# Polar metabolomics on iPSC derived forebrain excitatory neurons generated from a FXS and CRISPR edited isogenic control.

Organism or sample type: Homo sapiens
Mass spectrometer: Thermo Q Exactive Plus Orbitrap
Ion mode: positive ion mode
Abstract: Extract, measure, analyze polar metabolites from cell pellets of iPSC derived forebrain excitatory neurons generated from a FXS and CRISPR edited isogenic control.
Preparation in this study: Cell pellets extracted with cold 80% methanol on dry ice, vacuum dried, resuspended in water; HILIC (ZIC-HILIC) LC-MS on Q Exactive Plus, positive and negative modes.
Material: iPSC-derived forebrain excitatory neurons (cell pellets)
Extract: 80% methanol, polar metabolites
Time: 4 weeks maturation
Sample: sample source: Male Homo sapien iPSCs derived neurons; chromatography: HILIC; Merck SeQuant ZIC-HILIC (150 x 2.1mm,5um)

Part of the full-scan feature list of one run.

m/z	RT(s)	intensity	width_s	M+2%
100.112	441	4.3e5	15	-
210.134	441	8.9e4	26	-
124.042	441	8.1e4	23	-
146.060	441	5.3e4	7	-
120.102	442	1.6e5	45	-
126.066	442	1.1e5	41	-
393.297	442	5.7e4	12	-
385.129	442	4.7e4	10	-
149.071	442	3.1e4	14	-
232.108	442	3.0e4	16	-
116.107	444	1.2e5	33	-
303.137	444	5.6e4	17	-
428.275	444	5.3e4	22	-
284.197	444	5.1e4	23	-
193.108	444	3.8e4	23	-
203.052	444	3.4e4	10	-
163.075	444	3.3e4	35	-
147.022	445	3.5e5	15	-
210.017	445	2.9e5	12	-
292.035	445	7.4e4	15	-
416.373	445	5.4e4	25	-
245.027	445	4.3e4	7	-
236.164	445	4.2e4	51	-
128.107	445	4.1e4	55	-
283.165	445	3.9e4	9	-
257.149	445	3.8e4	30	-
171.138	445	3.4e4	28	-
159.076	445	3.4e4	9	-
180.077	445	3.1e4	13	-
277.199	447	2.0e5	39	-
247.129	447	1.8e5	14	-
75.027	447	1.3e5	10	-
74.024	447	1.2e5	16	-
124.042	447	7.0e4	10	-
183.149	447	6.0e4	30	-
101.017	447	5.2e4	15	-
109.101	447	4.5e4	23	-
96.057	447	2.8e4	13	-
152.107	447	2.3e4	7	-
161.096	448	9.5e4	32	-
87.056	448	9.3e4	19	-
233.872	448	4.7e4	12	-
164.093	448	3.6e4	35	-
151.023	448	3.5e4	10	-
205.086	448	3.3e4	10	-
155.093	448	2.6e4	10	-
124.087	450	4.2e5	7	-
150.128	450	2.0e5	29	-
224.113	450	9.8e4	22	-
82.945	450	6.9e4	32	-
155.154	450	6.1e4	41	-
76.051	450	3.4e4	10	-
196.133	450	3.4e4	30	-
106.065	450	3.0e4	19	-
108.056	450	2.3e4	12	-
184.108	450	2.3e4	15	-
181.061	451	3.1e5	13	-
168.083	451	2.1e5	13	-
365.207	451	1.2e5	22	-
118.091	451	1.0e5	14	-
138.066	451	9.3e4	71	-
214.942	451	5.4e4	19	-
170.117	451	5.2e4	26	-
203.102	451	4.4e4	16	-
154.053	451	3.9e4	10	-
277.082	451	3.7e4	10	-
158.118	451	3.7e4	10	-
83.086	451	3.3e4	20	-
203.184	451	2.6e4	19	-
284.207	451	2.6e4	14	-
259.092	453	3.7e5	12	-
73.077	453	3.1e5	19	-
180.086	453	2.2e5	12	-
80.948	453	2.1e5	32	-
118.082	453	8.6e4	17	-
97.040	453	7.5e4	35	-
276.144	453	6.1e4	12	-
400.244	453	5.9e4	43	-
148.043	453	5.6e4	23	-
226.107	453	4.8e4	22	-
173.916	453	4.5e4	25	-
227.102	453	4.3e4	33	-
135.080	453	4.1e4	28	-
217.894	453	3.9e4	14	-
124.897	453	3.8e4	7	-
174.076	453	3.1e4	29	-
151.050	453	3.1e4	16	-
222.148	453	2.7e4	13	-
164.071	453	2.6e4	12	-
118.099	453	2.3e4	16	-
122.071	454	3.4e5	14	-
156.984	454	3.1e5	28	-
127.050	454	1.5e5	30	-
247.057	454	1.3e5	12	-
118.083	454	8.8e4	9	-
159.157	454	5.4e4	28	-
356.090	454	3.6e4	10	-
223.154	454	3.5e4	25	-
205.082	454	3.4e4	10	-
215.158	454	3.2e4	22	-
214.085	454	2.8e4	13	-
297.111	455	2.0e5	10	-
166.061	455	1.1e5	12	-
185.056	455	7.7e4	9	-
284.134	455	7.6e4	19	-
149.129	455	5.0e4	6	-
231.874	455	4.7e4	25	-
192.087	455	4.4e4	26	-
160.076	455	4.0e4	28	-
176.071	455	3.4e4	16	-
201.123	455	3.2e4	26	-
230.102	455	3.0e4	7	-
194.113	455	2.9e4	13	-
129.041	455	2.9e4	6	-
276.108	457	9.6e4	12	-
212.081	457	6.2e4	16	-
248.113	457	5.3e4	19	-
663.452	457	2.9e4	23	-
98.984	457	2.7e4	22	-
114.055	458	2.6e5	53	-
262.128	458	2.1e5	10	-
182.033	458	7.0e4	32	-
141.006	458	6.7e4	33	-
111.044	458	6.0e4	17	-
115.958	458	4.7e4	28	-
168.145	458	4.5e4	9	-
175.090	458	3.5e4	16	-
116.062	458	3.4e4	10	-
154.980	458	2.9e4	15	-
269.211	458	2.4e4	13	-
282.118	460	4.4e5	13	-
264.108	460	3.3e5	13	-
246.097	460	5.2e4	10	-
287.060	460	3.2e4	12	-
149.060	460	3.2e4	35	-
734.569	460	3.0e4	13	-
200.962	460	2.9e4	12	-
157.061	460	2.9e4	12	-
158.154	461	4.4e5	26	-
198.011	461	2.3e5	28	-
165.076	461	8.0e4	22	-
194.010	461	4.9e4	23	-
152.983	461	4.4e4	20	-
182.190	461	2.4e4	7	-
120.066	463	3.2e5	13	-
129.055	463	9.9e4	30	-
147.065	463	6.9e4	19	-
188.130	463	2.8e4	16	-
181.037	464	9.0e4	12	-
607.060	464	5.2e4	10	-
552.059	464	5.1e4	12	-
196.007	464	4.2e4	20	-
118.093	464	3.8e4	10	-
452.045	464	2.9e4	7	-
603.066	464	2.4e4	9	-
715.063	466	4.5e5	12	61
499.057	466	3.8e5	13	-
444.056	466	3.7e5	13	-
448.050	466	3.1e5	12	-
336.053	466	3.1e5	10	-
501.054	466	3.0e5	13	-
497.060	466	3.0e5	13	-
177.043	466	2.8e5	12	-
179.040	466	2.7e5	12	-
709.072	466	2.7e5	13	-
342.044	466	2.3e5	10	-
285.047	466	2.2e5	13	-
442.059	466	1.9e5	10	-
393.050	466	1.8e5	12	-
287.044	466	1.7e5	10	-
391.053	466	1.7e5	13	-
503.051	466	1.5e5	12	-
283.050	466	1.5e5	12	-
719.058	466	1.2e5	12	-
450.047	466	1.2e5	12	-
495.063	466	1.1e5	10	-
395.047	466	1.0e5	9	-
389.056	466	8.6e4	10	-
707.075	466	7.4e4	12	-
174.994	466	5.3e4	25	-
505.048	466	5.1e4	13	-
554.057	466	4.6e4	10	-
344.041	466	4.5e4	12	-
289.041	466	4.4e4	12	-
609.057	466	4.1e4	7	-
660.063	466	4.0e4	9	-
721.054	466	3.6e4	12	-
79.229	466	2.8e4	7	-
158.981	467	1.1e5	28	-
137.046	467	6.2e4	33	-
605.063	467	4.3e4	12	-
237.164	467	3.0e4	13	-
397.044	467	3.0e4	6	-
339.048	467	2.6e4	7	-
381.129	468	5.3e4	12	-
83.050	468	4.9e4	17	-
658.066	468	3.4e4	9	-
232.169	468	2.1e4	9	-
274.092	470	1.5e5	13	-
200.007	470	8.4e4	28	-
152.057	470	3.9e4	29	-
205.097	470	3.1e4	7	-
120.060	471	1.9e5	16	-
178.071	471	1.0e5	10	-
240.142	471	8.3e4	38	-
313.176	471	8.1e4	19	-
147.076	471	6.6e4	19	-
184.064	471	5.9e4	12	-
347.094	471	5.6e4	10	-
85.029	471	4.4e4	17	-
76.040	471	4.2e4	16	-
121.084	471	3.7e4	13	-
103.123	473	7.6e4	17	-
353.207	473	5.4e4	16	-
192.102	473	4.5e4	17	-
212.114	473	3.3e4	10	-
166.046	473	3.1e4	10	-
101.108	474	2.8e5	81	-
195.080	474	1.9e5	12	-
424.115	474	1.8e5	14	-
220.097	474	1.1e5	30	-
263.074	474	1.0e5	12	-
118.091	474	1.0e5	36	-
310.113	474	8.0e4	12	-
186.112	474	7.1e4	58	-
332.095	474	6.6e4	7	-
166.134	474	6.3e4	20	-
175.144	474	5.7e4	56	-
154.123	474	4.7e4	39	-
152.107	474	4.4e4	16	-
167.081	474	4.2e4	71	-
95.086	474	3.9e4	17	-
156.102	474	3.9e4	22	-
235.015	474	3.8e4	7	-
245.150	474	3.4e4	9	-
197.129	474	3.4e4	32	-
86.060	476	3.7e5	10	-
213.094	476	1.5e5	38	-
261.121	476	9.8e4	17	-
268.104	476	9.2e4	61	-
284.197	476	7.5e4	26	-
185.128	476	7.2e4	13	-
165.033	476	6.8e4	17	-
565.155	476	6.3e4	10	-
124.041	476	5.1e4	13	-
108.081	476	4.1e4	51	-
169.142	476	4.0e4	20	-
164.025	476	3.5e4	12	-
184.030	476	3.3e4	32	-
125.071	477	3.0e5	19	-
98.060	477	2.8e5	17	-
305.069	477	2.6e5	17	-
380.151	477	2.5e5	13	-
217.062	477	2.2e5	9	-
222.116	477	2.0e5	22	-
198.043	477	1.6e5	12	-
198.080	477	1.1e5	23	-
251.017	477	9.4e4	12	-
204.087	477	6.9e4	40	-
120.075	477	6.7e4	12	-
559.138	477	6.3e4	10	-
537.156	477	6.2e4	12	-
181.097	477	5.9e4	12	-
194.102	477	5.9e4	16	-
101.060	477	4.6e4	16	-
140.107	477	4.3e4	14	-
184.181	477	4.2e4	39	-
179.093	477	3.9e4	19	-
164.128	477	3.7e4	16	-
146.081	479	4.0e5	16	-
299.052	479	3.1e5	16	-
193.095	479	1.8e5	14	-
190.051	479	1.8e5	16	-
142.048	479	1.7e5	13	-
161.092	479	1.3e5	13	-
375.117	479	1.3e5	19	-
274.071	479	9.7e4	14	-
118.082	479	9.3e4	42	-
118.083	479	8.5e4	13	-
252.144	479	7.6e4	88	-
206.991	479	7.3e4	12	-
173.041	479	7.3e4	16	-
279.170	479	7.3e4	9	-
261.087	479	7.3e4	17	-
244.098	479	7.0e4	27	-
458.065	479	6.8e4	12	-
148.112	479	6.0e4	23	-
103.052	479	5.7e4	13	-
176.092	479	5.6e4	30	-
353.122	479	5.4e4	6	-
295.043	479	5.2e4	7	-
277.070	479	4.9e4	10	-
470.143	479	4.9e4	12	-
318.097	479	4.5e4	12	-
173.129	479	4.1e4	38	-
193.108	479	3.4e4	9	-
494.162	479	3.0e4	7	-
70.066	480	4.5e5	19	-
140.068	480	3.7e5	14	-
445.164	480	2.9e5	35	-
214.067	480	2.7e5	14	-
396.129	480	2.1e5	13	-
402.133	480	1.7e5	14	-
216.066	480	1.6e5	38	-
440.092	480	1.5e5	17	-
180.062	480	1.5e5	19	-
148.097	480	1.4e5	23	-
196.039	480	1.1e5	20	-
214.012	480	1.0e5	12	-
165.139	480	9.6e4	29	-
297.111	480	9.4e4	12	-
317.025	480	8.5e4	16	-
414.101	480	8.4e4	12	-
418.110	480	8.3e4	10	-
217.067	480	8.2e4	12	-
189.018	480	8.0e4	14	-
436.083	480	7.9e4	12	-
734.568	480	7.5e4	17	-
172.097	480	7.4e4	61	-
213.160	480	7.3e4	26	-
75.057	480	6.7e4	30	-
142.948	480	6.4e4	30	-
129.139	480	5.2e4	36	-
423.183	480	5.0e4	7	-
175.119	480	4.5e4	13	-
203.052	482	2.3e5	17	-
283.075	482	1.6e5	20	-
162.076	482	1.1e5	17	-
309.129	482	1.0e5	12	-
233.044	482	9.5e4	13	-
261.093	482	7.3e4	10	-
239.048	482	6.1e4	14	-
292.035	482	4.9e4	13	-
446.109	482	4.7e4	10	-
223.119	482	4.3e4	27	-
156.981	482	3.6e4	26	-
129.074	482	3.4e4	16	-
106.087	483	4.3e5	19	-
230.045	483	3.3e5	14	-
139.988	483	1.0e5	16	-
235.180	483	9.5e4	22	-
120.052	483	6.7e4	17	-
343.154	483	5.8e4	9	-
250.093	483	5.8e4	17	-
223.075	483	5.3e4	12	-
234.071	483	5.2e4	13	-
111.044	483	5.2e4	13	-
388.342	483	5.1e4	20	-
144.993	483	4.6e4	10	-
236.164	483	4.4e4	14	-
288.192	483	4.4e4	12	-
335.157	483	4.0e4	9	-
150.027	483	3.8e4	10	-
184.073	484	2.7e5	20	-
336.087	484	2.0e5	14	-
182.085	484	1.7e5	16	-
292.103	484	1.5e5	12	-
132.060	484	1.2e5	9	-
206.025	484	1.1e5	16	-
232.081	484	1.1e5	10	-
383.217	484	1.0e5	33	-
169.134	484	9.1e4	23	-
204.066	484	7.3e4	19	-
172.169	484	4.9e4	25	-
217.170	484	4.7e4	20	-
140.071	484	4.7e4	58	-
234.149	484	3.6e4	30	-
421.132	486	2.0e5	10	-
399.137	486	1.4e5	10	-
469.197	486	1.0e5	13	-
124.041	486	9.4e4	7	-
125.000	486	8.9e4	9	-
208.061	486	7.9e4	9	-
202.108	486	7.7e4	25	-
112.112	486	6.4e4	25	-
70.066	487	3.3e5	69	-
343.164	487	2.2e5	13	-
338.050	487	1.0e5	10	-
183.149	487	9.7e4	23	-
269.095	487	9.0e4	9	-
184.097	487	8.6e4	22	-
277.083	487	6.8e4	10	-
298.063	487	5.6e4	10	-
96.064	487	5.2e4	56	-
114.055	489	4.5e5	36	-
221.018	489	3.4e5	13	-
537.195	489	3.2e5	9	-
362.083	489	1.6e5	17	-
259.107	489	1.6e5	16	-
284.106	489	1.1e5	14	-
150.077	489	7.0e4	51	-
180.138	489	6.6e4	25	-
415.115	489	6.5e4	10	-
281.088	489	6.2e4	9	-
121.076	489	5.4e4	53	-
111.068	489	4.7e4	9	-
183.078	489	4.4e4	16	-
169.142	489	3.3e4	9	-
188.129	489	3.0e4	7	-
154.059	490	1.8e5	14	-
